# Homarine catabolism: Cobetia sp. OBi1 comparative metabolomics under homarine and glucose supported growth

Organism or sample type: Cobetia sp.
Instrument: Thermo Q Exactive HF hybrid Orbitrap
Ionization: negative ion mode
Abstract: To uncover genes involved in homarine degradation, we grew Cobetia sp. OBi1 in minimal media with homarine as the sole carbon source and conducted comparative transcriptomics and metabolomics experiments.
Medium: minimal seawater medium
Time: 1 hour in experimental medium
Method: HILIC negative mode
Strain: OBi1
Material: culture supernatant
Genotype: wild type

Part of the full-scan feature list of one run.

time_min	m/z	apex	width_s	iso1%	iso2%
8.68	312.173	6.3e4	7	-	-
8.70	92.024	4.9e5	6	-	-
8.70	81.045	3.7e5	6	-	-
8.70	173.083	1.4e5	9	-	-
8.70	212.875	1.3e5	41	-	-
8.70	133.059	1.1e5	29	-	-
8.70	119.024	1.1e5	7	-	-
8.70	202.001	1.0e5	12	-	-
8.70	382.991	5.9e4	18	-	-
8.71	145.051	5.2e5	6	-	-
8.71	146.035	6.4e4	6	-	-
8.73	191.989	9.4e4	15	-	-
8.73	87.019	8.4e4	43	-	-
8.73	100.003	7.1e4	29	-	-
8.73	124.016	5.9e4	7	-	-
8.74	85.028	2.7e5	21	-	-
8.74	212.018	1.3e5	9	-	-
8.74	90.009	1.1e5	17	-	-
8.74	128.034	7.2e4	13	-	-
8.74	158.016	7.2e4	12	-	-
8.77	229.029	1.3e5	20	-	-
8.77	93.019	7.9e4	6	-	-
8.79	227.173	1.2e5	44	-	-
8.79	283.630	8.2e4	46	-	-
8.80	141.000	3.2e5	102	-	-
8.82	118.040	5.0e5	8	-	-
8.82	121.051	4.7e5	4	-	-
8.82	157.051	4.3e5	6	-	-
8.82	144.056	2.2e5	9	-	-
8.82	203.093	1.2e5	8	-	-
8.82	94.029	1.1e5	23	-	-
8.82	165.078	1.0e5	25	-	-
8.83	133.051	3.2e5	9	-	-
8.83	90.009	3.2e5	5	-	-
8.83	146.072	2.4e5	9	-	-
8.83	172.062	1.7e5	9	-	-
8.83	116.024	1.5e5	9	-	-
8.83	190.073	1.5e5	8	-	-
8.83	216.089	1.4e5	10	-	-
8.83	61.017	1.2e5	24	-	-
8.83	119.061	1.1e5	11	-	-
8.83	93.018	6.6e4	16	-	-
8.85	481.956	3.4e5	13	26	-
8.85	78.966	2.0e5	391	-	-
8.85	490.095	1.5e5	12	-	-
8.85	203.002	9.6e4	8	-	-
8.85	166.050	8.2e4	8	-	-
8.85	336.899	7.2e4	6	-	-
8.85	312.899	6.7e4	12	-	-
8.87	200.986	2.2e5	16	-	-
8.87	483.016	1.3e5	9	-	-
8.87	232.017	1.2e5	5	-	-
8.88	92.024	5.4e5	13	-	-
8.88	163.062	3.8e5	7	-	-
8.88	159.067	3.6e5	8	-	-
8.88	186.078	3.2e5	5	-	-
8.88	124.051	3.0e5	6	-	-
8.88	177.078	1.9e5	9	-	-
8.88	198.078	1.9e5	9	-	-
8.88	121.040	1.5e5	16	-	-
8.88	135.056	1.4e5	10	-	-
8.88	200.094	1.2e5	13	-	-
8.88	146.035	1.1e5	11	-	-
8.88	161.083	1.1e5	6	-	-
8.88	183.067	9.6e4	13	-	-
8.88	158.046	8.9e4	6	-	-
8.88	61.027	7.4e4	17	-	-
8.88	191.057	7.3e4	8	-	-
8.90	136.051	4.1e5	5	-	-
8.90	148.051	4.1e5	12	-	-
8.90	232.009	4.0e5	11	-	-
8.90	107.043	3.6e5	5	-	-
8.90	184.991	1.9e5	14	-	-
8.90	251.995	1.8e5	12	-	-
8.90	134.071	1.5e5	11	-	-
8.90	108.019	1.3e5	26	-	-
8.90	125.035	1.3e5	13	-	-
8.90	468.112	9.0e4	8	-	-
8.90	69.008	8.6e4	6	-	-
8.90	107.037	7.8e4	13	-	-
8.90	138.030	7.7e4	8	-	-
8.90	230.105	7.3e4	7	-	-
8.91	87.019	9.4e4	12	-	-
8.91	258.922	7.5e4	12	-	-
8.93	117.018	1.3e5	42	-	-
8.93	195.906	1.1e5	213	-	-
8.93	404.980	1.0e5	11	-	-
8.94	71.013	3.6e5	18	-	-
8.94	61.115	1.7e5	30	-	-
8.94	239.140	1.0e5	50	-	-
8.94	405.975	7.9e4	10	-	-
8.96	235.954	4.1e5	264	-	-
8.96	413.054	9.0e4	14	-	-
8.96	96.969	7.4e4	6	-	-
8.97	159.077	4.7e5	15	-	-
8.97	212.017	1.2e5	7	-	-
8.97	249.970	1.0e5	79	-	-
9.00	122.035	2.3e5	8	-	-
9.00	253.087	1.6e5	73	-	-
9.00	96.056	1.5e5	5	-	-
9.00	128.034	9.4e4	4	-	-
9.02	497.173	8.4e4	17	-	-
9.03	227.202	1.1e5	53	-	-
9.05	121.099	2.5e5	13	-	-
9.05	269.942	2.0e5	11	-	-
9.05	94.992	1.2e5	18	-	-
9.05	79.956	6.9e4	8	-	-
9.06	157.011	1.2e5	55	-	-
9.06	97.971	1.0e5	14	-	-
9.06	202.499	9.6e4	11	-	-
9.08	92.050	2.6e5	304	-	-
9.08	347.919	1.6e5	13	-	-
9.08	248.080	1.2e5	24	-	-
9.09	61.998	2.4e5	309	-	-
9.09	216.124	8.5e4	7	-	-
9.09	391.909	7.2e4	11	-	-
9.09	169.098	6.9e4	22	-	-
9.11	202.997	5.2e5	15	-	-
9.11	173.082	2.6e5	14	-	-
9.16	82.029	4.6e5	6	-	-
9.16	99.019	2.5e5	13	-	-
9.16	76.003	1.5e5	10	-	-
9.16	96.008	1.1e5	20	-	-
9.16	133.059	8.9e4	13	-	-
9.16	134.972	7.7e4	6	-	-
9.16	567.012	7.6e4	24	-	-
9.16	206.163	7.4e4	5	-	-
9.16	159.030	6.4e4	8	-	-
9.16	123.951	6.0e4	13	-	-
9.17	313.931	3.1e5	139	-	-
9.17	179.997	2.3e5	11	-	-
9.17	221.154	5.9e4	6	-	-
9.19	203.498	1.0e5	13	-	-
9.22	227.170	9.7e4	13	-	-
9.22	234.933	9.1e4	10	-	-
9.23	68.013	5.0e5	10	-	-
9.23	111.055	2.9e5	10	-	-
9.23	66.009	2.6e5	5	-	-
9.23	107.024	2.2e5	12	-	-
9.23	65.997	2.2e5	7	-	-
9.23	76.987	2.1e5	5	-	-
9.23	149.046	1.6e5	13	-	-
9.23	165.078	1.2e5	11	-	-
9.23	69.008	1.1e5	6	-	-
9.23	179.056	1.0e5	14	-	-
9.23	84.019	8.1e4	9	-	-
9.23	138.030	7.8e4	6	-	-
9.25	110.035	2.9e5	13	-	-
9.25	138.066	2.1e5	8	-	-
9.25	108.019	1.9e5	7	-	-
9.25	212.132	1.2e5	6	-	-
9.26	131.035	5.3e5	10	-	-
9.26	118.040	4.8e5	6	-	-
9.26	157.051	4.6e5	6	-	-
9.26	134.035	4.3e5	8	-	-
9.26	186.078	4.0e5	11	-	-
9.26	86.024	3.7e5	19	-	-
9.26	147.067	3.1e5	12	-	-
9.26	162.067	2.8e5	9	-	-
9.26	198.078	2.6e5	7	-	-
9.26	175.062	2.2e5	16	-	-
9.26	93.008	2.0e5	7	-	-
9.26	97.040	2.0e5	9	-	-
9.26	90.009	2.0e5	7	-	-
9.26	172.062	2.0e5	7	-	-
9.26	160.051	1.6e5	10	-	-
9.26	173.046	1.6e5	4	-	-
9.26	116.024	1.6e5	7	-	-
9.26	146.035	1.6e5	10	-	-
9.26	133.040	1.5e5	15	-	-
9.26	190.073	1.5e5	14	-	-
9.26	184.062	1.4e5	11	-	-
9.26	134.071	1.3e5	20	-	-
9.26	119.024	1.3e5	17	-	-
9.26	152.046	1.3e5	9	-	-
9.26	216.089	1.2e5	8	-	-
9.26	185.083	1.1e5	22	-	-
9.26	225.089	1.1e5	15	-	-
9.26	162.078	9.9e4	8	-	-
9.26	89.013	9.7e4	11	-	-
9.26	203.093	8.7e4	14	-	-
9.26	174.067	8.0e4	7	-	-
9.26	140.046	6.3e4	5	-	-
9.26	129.030	5.9e4	10	-	-
9.29	223.003	1.0e5	12	-	-
9.31	170.996	8.8e4	8	-	-
9.32	336.899	1.2e5	38	-	-
9.34	413.054	1.2e5	14	-	-
9.34	79.956	1.2e5	17	-	-
9.35	100.003	7.7e4	9	-	-
9.35	223.019	6.4e4	10	-	-
9.37	129.055	6.6e4	12	-	-
9.39	301.998	2.2e5	15	-	-
9.39	130.027	1.5e5	16	-	-
9.39	127.025	1.2e5	12	-	-
9.39	146.024	8.9e4	57	-	-
9.39	71.013	8.6e4	7	-	-
9.39	388.114	8.0e4	15	-	-
9.39	366.132	6.9e4	9	-	-
9.40	379.976	1.7e5	15	-	-
